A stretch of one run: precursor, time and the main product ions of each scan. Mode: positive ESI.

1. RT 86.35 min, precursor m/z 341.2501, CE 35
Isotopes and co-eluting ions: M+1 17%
mz 121.0513 intens 2
mz 135.0833 intens 3
mz 143.0269 intens 1
mz 149.0314 intens 3
mz 158.9625 intens 1
mz 163.1053 intens 1
mz 173.1450 intens 1
mz 183.2141 intens 1
mz 211.0286 intens 2
mz 245.1907 intens 3
mz 247.3126 intens 8
mz 259.1594 intens 2
mz 305.2609 intens 2
mz 323.3369 intens 100

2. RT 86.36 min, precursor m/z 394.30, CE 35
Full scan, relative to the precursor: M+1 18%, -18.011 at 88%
mz 140.1906 intens 100
mz 201.0408 intens 37
mz 261.3327 intens 36
mz 341.3879 intens 76
mz 348.5371 intens 26
mz 358.2326 intens 54

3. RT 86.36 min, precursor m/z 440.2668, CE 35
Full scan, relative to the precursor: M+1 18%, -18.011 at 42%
mz 149.0385 intens 11
mz 256.2345 intens 12
mz 277.7977 intens 8
mz 281.2758 intens 9
mz 297.0728 intens 19
mz 299.0154 intens 26
mz 325.2545 intens 11
mz 340.2926 intens 17
mz 350.3518 intens 9
mz 366.3259 intens 22
mz 374.1428 intens 12
mz 395.2333 intens 13
mz 404.7926 intens 28
mz 409.2968 intens 22
mz 421.4478 intens 24
mz 422.2033 intens 100
mz 423.3631 intens 35
mz 432.4472 intens 10

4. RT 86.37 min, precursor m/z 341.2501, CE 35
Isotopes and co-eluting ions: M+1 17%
mz 122.9155 intens 1
mz 175.0361 intens 2
mz 231.2253 intens 2
mz 238.8675 intens 1
mz 283.0686 intens 1
mz 285.2693 intens 1
mz 293.1407 intens 1
mz 301.2137 intens 4
mz 307.3234 intens 6
mz 314.3049 intens 1
mz 325.1698 intens 100
mz 326.3486 intens 2
mz 333.9574 intens 2

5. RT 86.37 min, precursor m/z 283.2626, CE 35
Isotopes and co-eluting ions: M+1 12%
mz 100.9820 intens 7
mz 121.1450 intens 5
mz 133.0428 intens 3
mz 135.0938 intens 8
mz 149.0290 intens 6
mz 152.9470 intens 3
mz 155.1575 intens 5
mz 165.1106 intens 4
mz 169.0682 intens 4
mz 183.0757 intens 5
mz 207.1395 intens 3
mz 213.1248 intens 4
mz 221.1812 intens 3
mz 225.0752 intens 13
mz 247.1920 intens 33
mz 255.2946 intens 4
mz 265.2654 intens 100
mz 267.3206 intens 3

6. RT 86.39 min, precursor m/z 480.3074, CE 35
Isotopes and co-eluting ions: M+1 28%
mz 339.4014 intens 100
mz 406.3062 intens 1
mz 439.3668 intens 2
mz 460.0927 intens 1
mz 462.2862 intens 6
mz 463.3235 intens 3

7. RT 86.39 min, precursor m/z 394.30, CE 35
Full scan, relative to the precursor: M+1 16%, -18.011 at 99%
mz 147.0910 intens 21
mz 184.7834 intens 21
mz 197.1139 intens 42
mz 223.9824 intens 24
mz 270.8239 intens 21
mz 311.2433 intens 13
mz 326.3715 intens 30
mz 327.2398 intens 20
mz 335.3501 intens 27
mz 340.1188 intens 30
mz 341.2371 intens 100
mz 348.9461 intens 24
mz 353.1438 intens 62
mz 359.2301 intens 18
mz 363.0749 intens 29
mz 366.2569 intens 12
mz 379.2907 intens 20
mz 385.4552 intens 17

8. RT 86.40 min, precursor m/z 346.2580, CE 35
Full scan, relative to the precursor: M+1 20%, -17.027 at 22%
mz 134.9848 intens 11
mz 169.0664 intens 14
mz 183.2103 intens 8
mz 197.0425 intens 10
mz 205.2326 intens 9
mz 209.2408 intens 10
mz 215.9978 intens 10
mz 216.9949 intens 13
mz 237.2638 intens 8
mz 251.3029 intens 15
mz 253.2340 intens 17
mz 275.2319 intens 19
mz 279.2730 intens 42
mz 292.9817 intens 9
mz 297.1465 intens 19
mz 314.9252 intens 9
mz 328.0889 intens 100
mz 329.1126 intens 56

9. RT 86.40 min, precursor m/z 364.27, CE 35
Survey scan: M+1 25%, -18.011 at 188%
mz 109.1393 intens 10
mz 120.8528 intens 9
mz 125.0177 intens 7
mz 199.0209 intens 7
mz 211.2423 intens 14
mz 244.9124 intens 11
mz 279.0471 intens 14
mz 297.1942 intens 19
mz 305.1638 intens 84
mz 318.1045 intens 8
mz 323.2152 intens 8
mz 326.0859 intens 8
mz 328.9410 intens 26
mz 332.3954 intens 6
mz 336.8552 intens 8
mz 346.3896 intens 100
mz 347.2303 intens 69
mz 354.9323 intens 18

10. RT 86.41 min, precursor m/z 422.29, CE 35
mz 153.1403 intens 29
mz 163.1340 intens 15
mz 197.0692 intens 54
mz 234.7656 intens 15
mz 265.1189 intens 83
mz 279.2537 intens 36
mz 281.0842 intens 22
mz 293.6844 intens 18
mz 312.9281 intens 20
mz 337.3646 intens 73
mz 339.2988 intens 24
mz 355.3692 intens 50
mz 357.2430 intens 100
mz 372.8229 intens 74
mz 373.4267 intens 26
mz 386.9166 intens 58
mz 391.3334 intens 18
mz 404.3114 intens 58

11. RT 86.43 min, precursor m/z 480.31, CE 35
mz 339.3178 intens 100
mz 413.3620 intens 1
mz 431.7488 intens 1
mz 461.7607 intens 2
mz 462.3680 intens 3
mz 462.9899 intens 5
mz 467.3891 intens 1

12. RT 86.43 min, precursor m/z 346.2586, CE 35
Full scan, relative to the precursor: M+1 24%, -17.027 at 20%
mz 147.0938 intens 10
mz 170.9501 intens 9
mz 186.0811 intens 7
mz 223.0989 intens 7
mz 224.7510 intens 8
mz 227.1855 intens 7
mz 235.1961 intens 10
mz 237.0399 intens 8
mz 253.0984 intens 7
mz 261.1709 intens 6
mz 275.2294 intens 20
mz 279.3098 intens 27
mz 293.3177 intens 15
mz 297.0231 intens 13
mz 305.1474 intens 14
mz 310.3524 intens 24
mz 328.1538 intens 100
mz 329.0440 intens 30

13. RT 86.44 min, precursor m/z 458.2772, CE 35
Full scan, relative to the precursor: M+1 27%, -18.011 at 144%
mz 172.8654 intens 20
mz 207.0507 intens 23
mz 258.9256 intens 28
mz 278.9126 intens 10
mz 281.1281 intens 55
mz 292.2031 intens 62
mz 304.0389 intens 25
mz 371.3802 intens 34
mz 374.2690 intens 58
mz 389.3739 intens 23
mz 395.1632 intens 31
mz 402.0234 intens 31
mz 409.4442 intens 15
mz 412.3954 intens 100
mz 426.2654 intens 44
mz 427.1779 intens 44
mz 440.0879 intens 41
mz 440.9032 intens 66

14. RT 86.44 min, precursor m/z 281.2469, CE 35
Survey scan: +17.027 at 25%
mz 123.1438 intens 6
mz 149.0501 intens 5
mz 163.0774 intens 7
mz 169.0563 intens 6
mz 174.9922 intens 11
mz 179.0065 intens 6
mz 181.0492 intens 5
mz 193.0630 intens 6
mz 199.1424 intens 16
mz 211.0804 intens 12
mz 221.0852 intens 6
mz 223.1765 intens 10
mz 235.1950 intens 6
mz 239.2888 intens 21
mz 245.1866 intens 77
mz 250.1326 intens 7
mz 253.1969 intens 7
mz 263.1304 intens 100

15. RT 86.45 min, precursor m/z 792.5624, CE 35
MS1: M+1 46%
mz 367.9008 intens 16
mz 547.4058 intens 26
mz 581.4125 intens 30
mz 757.3784 intens 67
mz 774.1639 intens 40
mz 775.3614 intens 100

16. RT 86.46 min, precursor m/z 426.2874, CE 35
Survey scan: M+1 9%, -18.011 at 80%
mz 130.9211 intens 10
mz 200.0455 intens 5
mz 218.0559 intens 4
mz 219.0388 intens 4
mz 237.1670 intens 6
mz 241.9112 intens 3
mz 281.3098 intens 9
mz 297.3128 intens 6
mz 328.1685 intens 5
mz 337.9226 intens 3
mz 339.0730 intens 8
mz 354.1470 intens 4
mz 356.8498 intens 6
mz 391.0190 intens 5
mz 391.6577 intens 3
mz 394.3886 intens 9
mz 395.3992 intens 5
mz 408.1429 intens 100

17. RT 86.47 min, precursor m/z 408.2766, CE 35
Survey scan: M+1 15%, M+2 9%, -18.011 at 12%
mz 172.9451 intens 10
mz 197.1544 intens 10
mz 247.2408 intens 6
mz 261.2517 intens 7
mz 264.9589 intens 11
mz 271.2422 intens 7
mz 272.0819 intens 10
mz 285.1405 intens 9
mz 303.0045 intens 7
mz 318.8662 intens 17
mz 341.1246 intens 18
mz 343.1038 intens 32
mz 348.2905 intens 6
mz 355.1302 intens 21
mz 359.0983 intens 39
mz 372.8045 intens 16
mz 390.2758 intens 100
mz 391.1612 intens 18

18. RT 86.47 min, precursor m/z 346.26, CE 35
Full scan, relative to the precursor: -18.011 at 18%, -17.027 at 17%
mz 120.8890 intens 11
mz 149.1378 intens 18
mz 157.0975 intens 13
mz 164.9964 intens 13
mz 182.7985 intens 30
mz 191.2295 intens 16
mz 197.0106 intens 11
mz 225.1597 intens 12
mz 227.1668 intens 12
mz 251.3032 intens 13
mz 261.2588 intens 32
mz 279.2586 intens 58
mz 297.0977 intens 23
mz 310.2509 intens 17
mz 310.9884 intens 26
mz 314.9121 intens 18
mz 328.2663 intens 100
mz 329.0772 intens 57

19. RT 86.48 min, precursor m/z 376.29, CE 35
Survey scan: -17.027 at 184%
mz 110.9734 intens 5
mz 148.8447 intens 5
mz 178.1037 intens 4
mz 187.1054 intens 6
mz 205.1539 intens 3
mz 213.9737 intens 4
mz 226.0639 intens 5
mz 227.1713 intens 5
mz 249.2372 intens 3
mz 284.7703 intens 9
mz 318.7640 intens 4
mz 326.9958 intens 23
mz 334.1597 intens 9
mz 335.0853 intens 13
mz 341.1974 intens 91
mz 355.6567 intens 14
mz 357.7488 intens 10
mz 358.8742 intens 100

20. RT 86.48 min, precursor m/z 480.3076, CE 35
mz 294.2378 intens 1
mz 337.8276 intens 1
mz 339.3983 intens 100
mz 353.4110 intens 1
mz 396.4604 intens 1
mz 398.7584 intens 1
mz 419.2814 intens 1
mz 436.4814 intens 1
mz 456.9140 intens 1
mz 462.2595 intens 9
mz 463.2329 intens 5

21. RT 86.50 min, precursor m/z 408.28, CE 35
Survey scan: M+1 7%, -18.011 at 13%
mz 158.9143 intens 11
mz 170.9392 intens 24
mz 201.1111 intens 26
mz 242.9978 intens 10
mz 265.2446 intens 38
mz 266.8302 intens 24
mz 271.3029 intens 19
mz 273.1790 intens 11
mz 290.1558 intens 9
mz 292.2904 intens 11
mz 305.0413 intens 10
mz 318.9470 intens 12
mz 337.8436 intens 16
mz 340.9807 intens 16
mz 341.6717 intens 29
mz 373.3556 intens 16
mz 390.1108 intens 100
mz 390.9693 intens 95

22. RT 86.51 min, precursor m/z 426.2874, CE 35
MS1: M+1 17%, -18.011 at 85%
mz 171.0777 intens 7
mz 247.1903 intens 3
mz 263.2557 intens 5
mz 279.2095 intens 5
mz 281.0461 intens 3
mz 333.2770 intens 3
mz 342.3729 intens 9
mz 364.3913 intens 3
mz 367.1662 intens 5
mz 370.1231 intens 4
mz 376.8597 intens 4
mz 377.7093 intens 4
mz 389.8191 intens 4
mz 390.9854 intens 6
mz 395.1326 intens 10
mz 408.2618 intens 100
mz 409.9868 intens 4
mz 417.3171 intens 4

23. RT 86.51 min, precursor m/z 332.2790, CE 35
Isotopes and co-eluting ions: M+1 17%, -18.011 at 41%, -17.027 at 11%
mz 139.0752 intens 26
mz 147.1653 intens 16
mz 154.8343 intens 16
mz 195.1843 intens 15
mz 203.1148 intens 24
mz 207.2319 intens 12
mz 209.2534 intens 28
mz 226.9534 intens 16
mz 252.8675 intens 39
mz 279.2379 intens 61
mz 283.0980 intens 48
mz 285.3052 intens 21
mz 286.8890 intens 16
mz 291.0698 intens 19
mz 296.1752 intens 25
mz 301.1761 intens 34
mz 314.0782 intens 100
mz 315.0676 intens 100

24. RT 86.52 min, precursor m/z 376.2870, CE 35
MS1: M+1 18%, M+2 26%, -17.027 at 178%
mz 196.9089 intens 11
mz 233.2274 intens 11
mz 249.2491 intens 18
mz 263.2810 intens 16
mz 277.2023 intens 14
mz 285.1898 intens 14
mz 291.2446 intens 12
mz 309.3426 intens 15
mz 326.7625 intens 32
mz 327.3657 intens 23
mz 331.3087 intens 11
mz 332.6616 intens 14
mz 335.0739 intens 59
mz 341.3007 intens 97
mz 345.2212 intens 15
mz 356.9492 intens 10
mz 358.1070 intens 28
mz 359.1733 intens 100

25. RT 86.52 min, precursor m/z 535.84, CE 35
mz 231.0738 intens 9
mz 294.1956 intens 12
mz 296.0385 intens 10
mz 309.0076 intens 12
mz 317.3886 intens 10
mz 328.6578 intens 12
mz 365.9934 intens 78
mz 447.3742 intens 69
mz 455.5007 intens 48
mz 459.0778 intens 23
mz 463.1046 intens 13
mz 475.3090 intens 19
mz 478.8076 intens 19
mz 489.1342 intens 19
mz 499.7066 intens 33
mz 517.3981 intens 100
mz 518.4838 intens 11
mz 533.8519 intens 9

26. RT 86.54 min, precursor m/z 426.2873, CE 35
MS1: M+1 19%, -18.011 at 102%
mz 135.1288 intens 14
mz 171.8613 intens 28
mz 239.2394 intens 11
mz 248.1170 intens 16
mz 248.9216 intens 9
mz 261.9856 intens 5
mz 325.9310 intens 6
mz 329.7293 intens 15
mz 332.2827 intens 7
mz 334.9279 intens 5
mz 347.8069 intens 14
mz 366.3402 intens 14
mz 376.9716 intens 12
mz 390.4162 intens 7
mz 395.1808 intens 34
mz 402.7275 intens 40
mz 408.1939 intens 100
mz 409.7875 intens 6

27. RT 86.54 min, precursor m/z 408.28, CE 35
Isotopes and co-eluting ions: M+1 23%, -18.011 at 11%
mz 128.8550 intens 7
mz 148.9979 intens 11
mz 185.1659 intens 8
mz 243.0529 intens 19
mz 267.7075 intens 10
mz 281.3171 intens 4
mz 290.9536 intens 11
mz 318.0576 intens 5
mz 319.1068 intens 6
mz 332.9418 intens 7
mz 341.0431 intens 19
mz 342.9435 intens 5
mz 350.6974 intens 4
mz 355.2779 intens 7
mz 359.1880 intens 27
mz 363.0331 intens 8
mz 390.3831 intens 100
mz 391.2622 intens 12

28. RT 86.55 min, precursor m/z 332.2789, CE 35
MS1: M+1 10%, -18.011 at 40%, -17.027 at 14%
mz 123.0130 intens 8
mz 142.9669 intens 4
mz 174.9647 intens 5
mz 200.9827 intens 11
mz 209.2400 intens 16
mz 213.0081 intens 5
mz 227.2738 intens 29
mz 234.1028 intens 6
mz 239.2869 intens 10
mz 242.7918 intens 5
mz 254.2392 intens 13
mz 261.1054 intens 6
mz 272.8996 intens 43
mz 279.1653 intens 41
mz 291.0182 intens 32
mz 301.0476 intens 19
mz 314.0943 intens 100
mz 314.8618 intens 77

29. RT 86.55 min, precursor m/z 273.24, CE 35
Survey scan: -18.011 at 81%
mz 131.0683 intens 2
mz 159.1672 intens 6
mz 203.1948 intens 10
mz 226.2812 intens 5
mz 231.9312 intens 7
mz 236.9661 intens 4
mz 242.2594 intens 8
mz 242.9163 intens 7
mz 255.1473 intens 100
mz 255.7480 intens 10

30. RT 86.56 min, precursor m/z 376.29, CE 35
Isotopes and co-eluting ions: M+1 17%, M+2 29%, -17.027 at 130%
mz 150.8244 intens 7
mz 166.9572 intens 7
mz 193.2007 intens 6
mz 199.0096 intens 4
mz 201.0478 intens 10
mz 262.1289 intens 5
mz 304.3406 intens 14
mz 314.8538 intens 14
mz 327.2189 intens 5
mz 329.9396 intens 5
mz 331.0669 intens 5
mz 335.2059 intens 21
mz 341.2330 intens 100
mz 345.9626 intens 6
mz 347.8488 intens 8
mz 358.2178 intens 23
mz 359.2234 intens 39
mz 366.9123 intens 7

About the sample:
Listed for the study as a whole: food metagenome, blank sample
Acquired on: LTQ-FT (Thermo Fisher Scientific)
Sample: food: Yogurt; organism: food metagenome
Study: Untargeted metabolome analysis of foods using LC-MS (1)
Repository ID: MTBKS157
